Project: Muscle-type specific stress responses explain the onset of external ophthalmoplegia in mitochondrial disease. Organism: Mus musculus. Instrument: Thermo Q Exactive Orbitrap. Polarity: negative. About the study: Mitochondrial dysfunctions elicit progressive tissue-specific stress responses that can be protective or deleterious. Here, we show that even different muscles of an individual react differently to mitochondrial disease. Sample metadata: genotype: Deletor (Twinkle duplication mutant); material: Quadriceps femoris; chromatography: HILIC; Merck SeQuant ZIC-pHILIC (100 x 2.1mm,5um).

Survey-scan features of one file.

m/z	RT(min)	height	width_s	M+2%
484.850	1.16	3.7e5	14	-
60.981	1.18	5.5e6	7	-
87.009	1.18	4.4e5	9	-
116.072	1.18	3.5e5	49	-
283.264	1.20	6.0e5	19	-
188.935	1.20	3.3e5	17	-
143.108	1.24	3.6e5	30	-
237.125	1.30	3.3e5	15	-
56.996	1.32	4.5e6	13	-
268.924	1.32	3.7e5	20	-
440.887	1.32	3.3e5	33	-
75.009	1.32	3.3e5	22	-
367.882	1.34	6.2e5	13	-
60.942	1.36	9.8e5	68	-
188.944	1.40	2.5e5	11	-
188.935	1.42	3.2e5	18	-
103.041	1.50	1.9e5	12	-
484.850	1.52	5.3e5	19	-
56.996	1.54	4.4e6	5	-
96.970	1.54	3.0e5	34	-
506.832	1.58	4.9e5	50	-
378.886	1.60	5.3e5	50	-
462.869	1.60	2.3e5	14	-
367.882	1.62	4.4e5	15	-
129.056	1.62	3.7e5	13	-
189.943	1.62	3.5e5	26	-
347.886	1.63	8.9e5	33	-
268.924	1.65	2.7e5	9	-
356.904	1.67	7.6e5	32	-
400.868	1.69	2.0e6	57	-
250.940	1.69	4.9e5	69	-
60.981	1.73	6.9e6	5	-
121.041	1.75	3.8e5	45	-
402.269	1.79	4.8e5	8	-
311.296	1.81	2.1e6	12	-
325.275	1.81	1.2e6	15	-
157.123	1.81	6.1e5	8	-
255.339	1.83	3.4e6	12	-
339.200	1.83	2.1e6	12	-
421.227	1.83	1.3e6	9	-
539.504	1.85	3.2e6	12	-
325.184	1.85	2.8e6	12	-
327.291	1.85	1.2e6	16	-
303.233	1.85	1.1e6	8	-
299.252	1.85	8.1e5	14	-
237.125	1.85	7.1e5	9	-
255.219	1.87	7.8e6	15	-
255.127	1.87	4.5e6	10	-
255.345	1.87	3.5e6	15	-
255.251	1.87	3.4e6	16	-
281.249	1.87	3.4e6	16	-
255.211	1.87	1.9e6	13	-
297.153	1.87	1.4e6	12	-
255.196	1.87	1.2e6	14	-
275.202	1.87	9.6e5	10	-
267.233	1.87	7.2e5	10	-
311.169	1.89	3.7e6	13	-
265.148	1.89	2.5e6	10	-
253.218	1.89	1.1e6	15	-
283.135	1.89	7.2e5	12	-
283.391	1.89	6.9e5	10	-
285.244	1.91	4.0e6	9	-
613.544	1.91	3.1e6	9	-
295.228	1.91	2.8e6	10	-
311.223	1.91	2.6e6	10	-
63.810	1.91	2.3e6	14	-
418.318	1.91	1.8e6	12	-
341.270	1.91	1.7e6	12	-
199.053	1.91	1.5e6	9	-
525.489	1.91	1.2e6	8	-
280.237	1.91	9.6e5	8	-
355.286	1.91	7.6e5	5	-
585.511	1.91	6.9e5	13	-
221.155	1.93	2.1e6	10	-
257.212	1.93	1.6e6	12	-
401.291	1.93	1.5e6	19	-
239.129	1.93	1.4e6	6	-
377.159	1.93	1.3e6	9	-
339.216	1.93	1.3e6	14	-
293.212	1.93	9.2e5	9	-
301.239	1.93	8.3e5	8	-
283.139	1.93	8.0e5	14	-
309.171	1.95	3.8e6	10	-
199.171	1.95	2.8e6	9	-
279.233	1.95	2.1e6	13	-
283.228	1.95	2.1e6	13	-
336.328	1.95	1.9e6	24	-
277.181	1.95	1.4e6	10	-
283.192	1.95	1.3e6	10	-
255.259	1.95	1.1e6	17	-
236.106	1.97	2.9e6	10	-
357.301	1.97	2.7e6	23	-
243.197	1.97	2.5e6	14	-
220.147	1.97	2.4e6	9	-
315.254	1.97	2.4e6	15	-
163.124	1.97	2.4e6	9	-
327.254	1.97	1.7e6	10	-
213.186	1.97	1.4e6	8	-
435.250	1.97	1.0e6	12	-
163.625	1.97	9.0e5	8	-
329.270	1.97	8.5e5	19	-
59.014	1.99	3.4e6	42	-
241.181	1.99	2.4e6	10	-
285.207	1.99	1.5e6	10	-
170.131	1.99	1.5e6	14	-
177.139	1.99	9.0e5	9	-
233.430	1.99	8.0e5	19	-
229.181	1.99	7.8e5	15	-
60.981	2.00	4.5e6	9	-
227.166	2.00	1.7e6	9	-
287.223	2.00	1.1e6	14	-
193.091	2.00	1.1e6	6	-
185.137	2.00	1.0e6	9	-
255.160	2.00	7.7e5	9	-
313.239	2.02	3.9e6	17	-
171.139	2.02	1.5e6	7	-
619.291	2.02	1.3e6	14	-
194.989	2.02	1.1e6	7	-
358.305	2.02	1.0e6	15	-
329.234	2.02	9.5e5	16	-
187.134	2.02	9.5e5	10	-
192.144	2.02	9.2e5	8	-
385.166	2.04	1.0e6	9	-
239.060	2.04	8.8e5	12	-
257.139	2.04	6.5e5	6	-
265.108	2.04	6.2e5	13	-
209.095	2.06	2.1e6	6	-
213.150	2.06	2.0e6	8	-
524.278	2.06	1.2e6	16	-
257.176	2.06	6.3e5	15	-
157.123	2.08	4.2e6	10	-
156.116	2.08	4.0e6	10	-
199.134	2.08	2.0e6	9	-
217.053	2.08	1.9e6	9	-
170.113	2.08	7.7e5	9	-
249.113	2.10	2.3e6	8	-
205.160	2.10	5.4e5	8	-
163.061	2.10	5.2e5	14	-
215.129	2.10	4.6e5	17	-
149.108	2.12	4.5e6	9	-
253.145	2.12	2.3e6	14	-
299.223	2.12	1.6e6	8	-
149.609	2.12	8.9e5	8	-
178.129	2.12	8.3e5	8	-
155.108	2.12	6.3e5	8	-
75.009	2.12	4.1e5	7	-
237.125	2.12	3.9e5	23	-
201.113	2.14	2.5e6	9	-
215.165	2.14	1.1e6	16	-
164.113	2.14	9.6e5	20	-
219.176	2.14	5.9e5	14	-
143.108	2.16	2.6e6	9	-
173.118	2.16	1.1e6	12	-
94.981	2.16	7.4e5	7	-
165.041	2.16	5.8e5	13	-
89.026	2.16	5.1e5	13	-
56.996	2.18	5.1e6	40	-
141.092	2.18	5.9e5	20	-
231.103	2.18	5.1e5	9	-
317.161	2.18	3.7e5	8	-
159.103	2.20	1.8e6	14	-
177.092	2.20	7.9e5	14	-
142.602	2.20	7.8e5	7	-
197.097	2.20	7.0e5	12	-
227.129	2.20	4.2e5	10	-
87.009	2.20	4.0e5	36	-
61.006	2.22	3.3e6	5	-
242.176	2.22	2.9e6	8	-
185.118	2.22	2.2e6	8	-
285.207	2.22	1.8e6	8	-
223.134	2.22	1.7e6	14	-
187.098	2.22	1.1e6	10	-
142.100	2.24	5.0e6	9	-
201.150	2.24	9.6e5	21	-
163.105	2.24	6.4e5	12	-
179.108	2.24	4.1e5	13	-
135.066	2.24	3.3e5	21	-
163.077	2.24	3.0e5	12	-
172.106	2.26	4.7e5	16	-
217.108	2.28	4.9e5	13	-
129.092	2.30	9.8e5	10	-
59.025	2.30	3.7e5	9	-
239.129	2.32	4.4e5	20	-
213.113	2.32	4.4e5	6	-
91.040	2.32	3.9e5	62	-
260.223	2.32	3.6e5	10	-
195.103	2.33	1.1e6	8	-
188.935	2.33	3.9e5	15	-
171.103	2.35	3.4e6	17	-
145.087	2.35	9.1e5	13	-
165.092	2.35	3.3e5	8	-
175.098	2.37	7.4e5	12	-
187.134	2.37	7.0e5	8	-
173.082	2.37	6.2e5	8	-
80.965	2.37	6.1e5	29	-
137.061	2.37	4.3e5	8	-
153.020	2.37	4.2e5	6	-
189.943	2.37	2.7e5	5	-
135.092	2.39	6.6e6	8	-
60.995	2.39	4.1e6	10	-
